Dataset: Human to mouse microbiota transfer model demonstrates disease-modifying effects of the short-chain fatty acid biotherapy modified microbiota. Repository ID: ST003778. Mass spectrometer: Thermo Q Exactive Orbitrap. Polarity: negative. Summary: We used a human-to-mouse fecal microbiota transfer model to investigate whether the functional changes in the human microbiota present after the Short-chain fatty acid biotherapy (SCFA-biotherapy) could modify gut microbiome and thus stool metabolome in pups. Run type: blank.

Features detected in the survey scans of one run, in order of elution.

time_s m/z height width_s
545 724.7637 4.0e4 6
546 621.8107 5.3e4 16
546 589.9104 4.1e4 104
546 365.3747 3.8e4 12
547 693.7631 6.8e4 24
547 100.9957 5.6e4 27
547 690.7582 4.5e4 19
547 451.8769 3.7e4 24
548 726.7470 5.2e4 38
548 237.0911 3.7e4 58
549 145.0513 1.3e5 4
549 163.0618 9.2e4 4
549 124.0515 7.4e4 7
549 120.0566 7.1e4 5
549 123.0563 6.0e4 13
549 98.0246 5.3e4 19
549 406.8704 5.2e4 34
549 567.8006 5.0e4 83
549 172.0617 4.0e4 12
549 123.9708 3.6e4 18
550 702.7878 3.6e4 6
551 336.8933 1.3e5 79
551 352.8937 4.4e4 47
552 758.7531 6.9e4 49
552 646.7808 5.0e4 95
553 408.8544 1.7e5 137
554 526.8347 8.1e4 25
555 393.2003 5.5e4 21
555 580.3157 3.7e4 7
555 100.9966 8.2e4 6
556 100.9782 6.5e4 25
556 144.9708 6.5e4 13
556 565.8248 3.6e4 21
557 886.7187 4.9e4 18
557 325.9039 4.4e4 43
557 757.7441 4.2e4 8
558 355.8725 1.5e5 135
558 185.6073 8.4e4 16
558 694.7619 4.8e4 12
558 197.0454 4.0e4 68
558 958.6727 3.8e4 16
559 112.0402 3.7e4 24
560 874.6959 4.3e4 9
561 100.9747 7.3e4 5
561 361.8672 4.2e4 7
561 641.8231 4.1e4 13
561 239.9294 3.6e4 8
563 640.7811 7.8e4 47
563 980.6612 3.7e4 10
564 864.7172 5.5e4 18
564 508.8358 4.6e4 75
564 666.2796 4.2e4 6
564 268.1558 3.8e4 11
564 381.2028 3.7e4 55
564 372.8599 3.7e4 35
564 373.2239 3.7e4 36
565 168.0500 9.3e4 253
565 100.9781 8.3e4 21
565 702.7877 4.3e4 10
565 333.8856 3.8e4 14
567 946.6606 7.7e4 75
567 950.6825 5.5e4 31
567 190.0509 3.8e4 9
568 439.8517 6.4e4 39
568 384.8747 4.4e4 20
568 813.7286 4.0e4 22
569 674.7908 5.4e4 29
569 386.8667 4.3e4 22
569 226.1085 3.8e4 21
570 376.8654 3.8e4 10
570 353.8888 6.2e4 84
570 633.2954 4.1e4 10
570 694.7609 3.7e4 4
571 100.9796 6.8e4 8
571 534.8217 5.6e4 56
571 345.3790 4.7e4 38
571 485.8510 4.4e4 36
571 618.8028 4.3e4 23
572 641.8230 4.5e4 11
572 905.6910 4.3e4 24
572 757.7371 3.7e4 5
573 515.8504 9.0e4 13
573 780.7529 4.5e4 24
574 668.7669 3.7e4 38
575 205.1596 5.0e4 12
575 855.7196 4.3e4 6
575 736.7968 4.2e4 10
575 333.8858 4.1e4 14
575 699.4775 3.7e4 7
576 420.8763 6.0e4 23
576 992.6785 3.8e4 9
578 451.8770 5.3e4 19
578 398.3606 3.9e4 47
579 144.9708 7.8e4 17
579 557.8415 6.5e4 8
579 599.8324 5.1e4 11
579 425.8437 5.1e4 10
579 799.7280 4.9e4 32
579 704.7580 4.3e4 10
579 461.8371 4.1e4 32
579 418.3575 4.1e4 18
580 614.7998 6.1e4 59
580 712.7441 5.4e4 54
580 724.7602 4.6e4 10
580 384.8749 4.6e4 9
580 947.6756 4.2e4 29
580 580.8126 3.9e4 19
581 686.7762 5.0e4 7
582 508.8362 4.3e4 18
582 292.3967 3.7e4 9
583 248.1032 8.9e4 14
583 705.7942 4.3e4 20
583 789.4034 3.9e4 17
583 283.9064 3.6e4 31
584 100.9883 1.6e5 16
584 239.9295 4.9e4 9
585 250.1446 4.5e4 83
586 894.6964 5.3e4 49
586 694.8074 4.0e4 8
587 106.0409 1.5e5 5
587 939.6919 4.5e4 9
587 405.8463 4.4e4 10
587 113.0355 3.9e4 31
588 296.9074 4.3e4 64
589 694.7581 4.7e4 12
589 832.7103 3.8e4 15
589 212.0751 3.6e4 23
590 100.9784 9.8e4 19
590 481.8429 5.4e4 54
590 833.7316 4.0e4 12
591 818.7095 5.9e4 53
591 927.6792 4.4e4 32
592 587.8011 7.8e4 49
592 491.9916 5.5e4 13
592 91.6384 4.1e4 14
592 637.9479 4.0e4 9
593 170.9967 8.2e4 97
593 747.7854 4.5e4 9
593 598.7956 4.3e4 39
593 724.7621 3.9e4 9
594 214.0912 1.4e5 15
594 663.8035 5.2e4 11
594 736.7990 4.8e4 6
594 711.3394 4.5e4 10
594 89.0299 4.4e4 14
594 121.0405 4.3e4 14
595 90.0276 1.6e5 23
595 91.0285 4.3e4 13
595 279.2486 3.9e4 44
596 173.0954 1.0e5 18
596 674.7924 6.4e4 17
596 864.7180 5.6e4 16
596 950.6923 5.4e4 10
596 597.9552 4.5e4 19
596 739.2602 4.4e4 9
596 547.8265 3.8e4 32
596 190.0508 3.6e4 22
597 924.6727 7.2e4 116
597 673.7639 6.0e4 5
597 303.2330 4.6e4 86
597 384.8752 4.1e4 5
597 160.0401 3.9e4 13
598 259.0758 4.5e4 20
599 336.8929 1.5e5 48
599 535.2891 7.7e4 23
599 580.3136 4.9e4 10
599 641.8227 4.5e4 34
599 197.1181 3.9e4 12
599 779.7280 3.6e4 9
600 106.0409 1.6e5 4
600 492.8318 5.7e4 45
600 390.3760 4.7e4 10
600 334.8791 4.4e4 14
600 531.9836 4.2e4 14
600 372.8599 3.6e4 7
601 599.8316 5.9e4 25
601 832.7122 5.1e4 8
601 508.8362 3.7e4 8
601 537.2881 3.7e4 17
601 874.6967 7.6e4 8
601 833.7360 4.7e4 22
601 345.3786 3.8e4 27
601 646.7807 3.6e4 11
601 91.0219 3.6e4 16
602 167.9316 8.4e4 35
602 560.3148 5.6e4 35
602 598.7962 4.1e4 19
602 253.1193 3.9e4 31
602 135.0451 3.9e4 38
602 91.6383 3.8e4 6
602 493.8677 3.8e4 17
602 113.0356 3.6e4 10
603 503.8232 1.2e5 76
603 1116.6319 4.7e4 95
603 1003.6641 4.3e4 15
604 106.0409 1.5e5 5
604 630.8326 4.6e4 57
605 651.7770 6.1e4 53
605 800.7237 5.9e4 9
605 219.1049 4.9e4 10
